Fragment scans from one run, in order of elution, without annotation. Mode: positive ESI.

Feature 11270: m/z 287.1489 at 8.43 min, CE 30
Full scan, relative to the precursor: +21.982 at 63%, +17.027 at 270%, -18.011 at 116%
MZ 69.0395 abundance 89 | MZ 126.7175 abundance 92
MZ 192.2209 abundance 100

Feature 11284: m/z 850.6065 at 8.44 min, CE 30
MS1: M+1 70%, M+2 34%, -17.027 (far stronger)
MZ 125.0007 abundance 5 | MZ 184.0730 abundance 100
MZ 223.0657 abundance 5 | MZ 341.0200 abundance 7
MZ 351.1701 abundance 5 | MZ 355.0699 abundance 17
MZ 359.0296 abundance 6 | MZ 428.8480 abundance 4
MZ 528.3470 abundance 9 | MZ 529.3518 abundance 7
MZ 829.9991 abundance 4

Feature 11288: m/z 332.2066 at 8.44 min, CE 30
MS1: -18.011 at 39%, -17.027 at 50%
MZ 52.5027 abundance 100 | MZ 66.5045 abundance 91
MZ 69.5601 abundance 99 | MZ 313.2835 abundance 100

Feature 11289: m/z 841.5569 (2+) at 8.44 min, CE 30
MZ 184.0730 abundance 100 | MZ 258.7328 abundance 4
MZ 524.3146 abundance 5 | MZ 528.3459 abundance 14
MZ 647.4948 abundance 5 | MZ 658.4874 abundance 6
MZ 669.4863 abundance 21 | MZ 670.4950 abundance 10
MZ 793.4766 abundance 6 | MZ 830.5682 abundance 5
MZ 852.5496 abundance 13 | MZ 853.5475 abundance 5
MZ 899.7513 abundance 4 | MZ 1188.5106 abundance 4
MZ 1500.6588 abundance 4 | MZ 1557.0669 abundance 4

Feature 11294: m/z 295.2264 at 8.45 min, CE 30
MZ 58.2074 abundance 96 | MZ 75.0822 abundance 100

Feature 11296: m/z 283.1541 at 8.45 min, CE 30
MZ 69.1383 abundance 96 | MZ 72.0950 abundance 87
MZ 90.6864 abundance 85 | MZ 93.2549 abundance 89
MZ 96.4447 abundance 95 | MZ 96.4832 abundance 100
MZ 127.7299 abundance 83 | MZ 128.6129 abundance 95
MZ 148.7124 abundance 95 | MZ 244.4172 abundance 97

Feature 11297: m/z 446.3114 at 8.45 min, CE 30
MZ 85.5336 abundance 61 | MZ 112.4229 abundance 58
MZ 149.0231 abundance 100 | MZ 189.5956 abundance 68
MZ 258.5404 abundance 69

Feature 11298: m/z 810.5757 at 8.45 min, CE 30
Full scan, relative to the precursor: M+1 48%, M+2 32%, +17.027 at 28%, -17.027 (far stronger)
MZ 101.8570 abundance 25 | MZ 170.0578 abundance 26
MZ 181.0978 abundance 25 | MZ 184.0737 abundance 100
MZ 204.9870 abundance 22 | MZ 299.2567 abundance 31
MZ 583.4769 abundance 42

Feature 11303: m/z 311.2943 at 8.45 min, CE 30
MZ 54.0232 abundance 77 | MZ 110.9383 abundance 90
MZ 127.0755 abundance 90 | MZ 207.8299 abundance 100
MZ 252.2470 abundance 79

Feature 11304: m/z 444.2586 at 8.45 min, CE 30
MZ 64.9950 abundance 90 | MZ 86.8136 abundance 100
MZ 88.1115 abundance 89

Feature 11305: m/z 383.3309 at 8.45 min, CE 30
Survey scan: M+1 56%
MZ 93.9863 abundance 26 | MZ 103.6065 abundance 25
MZ 123.3080 abundance 27 | MZ 243.6016 abundance 26
MZ 287.5869 abundance 26 | MZ 376.7472 abundance 28
MZ 383.3326 abundance 100

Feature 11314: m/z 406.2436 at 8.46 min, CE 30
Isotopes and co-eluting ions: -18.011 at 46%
MZ 57.3455 abundance 75 | MZ 83.3323 abundance 78
MZ 88.6414 abundance 89 | MZ 98.1145 abundance 75
MZ 109.8114 abundance 92 | MZ 134.2249 abundance 80
MZ 217.8966 abundance 84 | MZ 263.5652 abundance 96
MZ 293.2290 abundance 99 | MZ 320.4734 abundance 100

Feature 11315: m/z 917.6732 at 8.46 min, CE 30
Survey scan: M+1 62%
MZ 99.8184 abundance 54 | MZ 184.0729 abundance 100

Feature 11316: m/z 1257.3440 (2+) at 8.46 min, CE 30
MZ 184.0733 abundance 100 | MZ 215.4376 abundance 7
MZ 299.0716 abundance 6 | MZ 324.8679 abundance 6
MZ 524.3146 abundance 13 | MZ 528.3403 abundance 14
MZ 669.4849 abundance 23 | MZ 670.4935 abundance 20
MZ 671.4952 abundance 7 | MZ 793.4696 abundance 9
MZ 794.4828 abundance 9 | MZ 830.5789 abundance 8
MZ 831.5801 abundance 8 | MZ 852.5485 abundance 16
MZ 853.5444 abundance 10

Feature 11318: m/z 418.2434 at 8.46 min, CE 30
MZ 187.9212 abundance 88 | MZ 191.8851 abundance 82
MZ 241.1193 abundance 75 | MZ 256.0480 abundance 100

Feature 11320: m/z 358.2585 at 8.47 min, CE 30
MZ 52.7259 abundance 97 | MZ 79.7730 abundance 82
MZ 124.8063 abundance 100 | MZ 137.5218 abundance 89

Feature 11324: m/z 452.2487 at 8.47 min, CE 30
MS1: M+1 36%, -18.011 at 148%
MZ 64.2364 abundance 94 | MZ 107.9272 abundance 88
MZ 135.5248 abundance 84 | MZ 137.2666 abundance 89
MZ 324.0860 abundance 100 | MZ 405.6091 abundance 88

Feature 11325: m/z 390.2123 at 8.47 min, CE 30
MZ 65.9493 abundance 13 | MZ 75.9438 abundance 12
MZ 149.0231 abundance 100 | MZ 167.0344 abundance 15

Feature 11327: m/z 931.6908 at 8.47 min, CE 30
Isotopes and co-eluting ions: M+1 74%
MZ 112.7900 abundance 50 | MZ 184.0736 abundance 100
MZ 242.3714 abundance 61

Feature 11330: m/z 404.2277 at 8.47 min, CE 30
MZ 58.6189 abundance 74 | MZ 83.4191 abundance 75
MZ 97.0533 abundance 95 | MZ 123.7979 abundance 72
MZ 185.4560 abundance 73 | MZ 201.7555 abundance 81
MZ 217.7689 abundance 70 | MZ 300.8851 abundance 100
MZ 352.5880 abundance 89 | MZ 387.5620 abundance 72

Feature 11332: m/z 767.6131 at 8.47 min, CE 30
MZ 86.0963 abundance 3 | MZ 125.0001 abundance 2
MZ 146.1173 abundance 2 | MZ 184.0732 abundance 100
MZ 185.0765 abundance 10 | MZ 340.3201 abundance 1

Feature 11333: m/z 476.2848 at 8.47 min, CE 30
MZ 56.7682 abundance 77 | MZ 60.4280 abundance 83
MZ 113.2915 abundance 98 | MZ 188.8189 abundance 84
MZ 220.4505 abundance 100 | MZ 260.8833 abundance 95
MZ 317.1554 abundance 92

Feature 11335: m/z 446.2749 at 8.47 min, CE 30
MZ 77.4840 abundance 54 | MZ 88.1121 abundance 100
MZ 121.8116 abundance 52 | MZ 302.5561 abundance 57

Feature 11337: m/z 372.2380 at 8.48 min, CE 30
MZ 50.6508 abundance 78 | MZ 88.1125 abundance 95
MZ 145.2496 abundance 86 | MZ 172.6158 abundance 86
MZ 173.9660 abundance 93 | MZ 182.1001 abundance 100

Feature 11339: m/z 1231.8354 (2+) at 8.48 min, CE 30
MZ 184.0730 abundance 100 | MZ 323.7013 abundance 14
MZ 528.3475 abundance 16 | MZ 669.4818 abundance 15
MZ 852.5596 abundance 14 | MZ 938.8265 abundance 13
MZ 1892.2662 abundance 13

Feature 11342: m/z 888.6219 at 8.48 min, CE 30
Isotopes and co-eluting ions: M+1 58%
MZ 124.9996 abundance 2 | MZ 184.0732 abundance 100
MZ 185.0771 abundance 1 | MZ 830.5654 abundance 5

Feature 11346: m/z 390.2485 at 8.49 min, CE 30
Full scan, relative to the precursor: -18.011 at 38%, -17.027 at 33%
MZ 88.1118 abundance 14 | MZ 149.0230 abundance 100
MZ 171.0039 abundance 12 | MZ 331.7389 abundance 13

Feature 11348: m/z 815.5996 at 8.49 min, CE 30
MZ 86.0964 abundance 11 | MZ 105.0693 abundance 3
MZ 146.9816 abundance 25 | MZ 184.0522 abundance 6
MZ 184.0731 abundance 100 | MZ 185.0762 abundance 11
MZ 610.4926 abundance 4 | MZ 631.4703 abundance 8
MZ 632.4726 abundance 43 | MZ 756.4678 abundance 11

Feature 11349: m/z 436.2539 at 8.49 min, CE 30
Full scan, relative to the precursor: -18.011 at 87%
MZ 87.4157 abundance 77 | MZ 137.3329 abundance 100
MZ 149.0245 abundance 85 | MZ 400.9033 abundance 85

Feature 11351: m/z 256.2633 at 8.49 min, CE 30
MZ 50.8243 abundance 17 | MZ 50.9477 abundance 20
MZ 55.2580 abundance 19 | MZ 65.6796 abundance 17
MZ 127.6195 abundance 21 | MZ 256.2636 abundance 100

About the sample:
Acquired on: Thermo Orbitrap ID-X Tribrid
This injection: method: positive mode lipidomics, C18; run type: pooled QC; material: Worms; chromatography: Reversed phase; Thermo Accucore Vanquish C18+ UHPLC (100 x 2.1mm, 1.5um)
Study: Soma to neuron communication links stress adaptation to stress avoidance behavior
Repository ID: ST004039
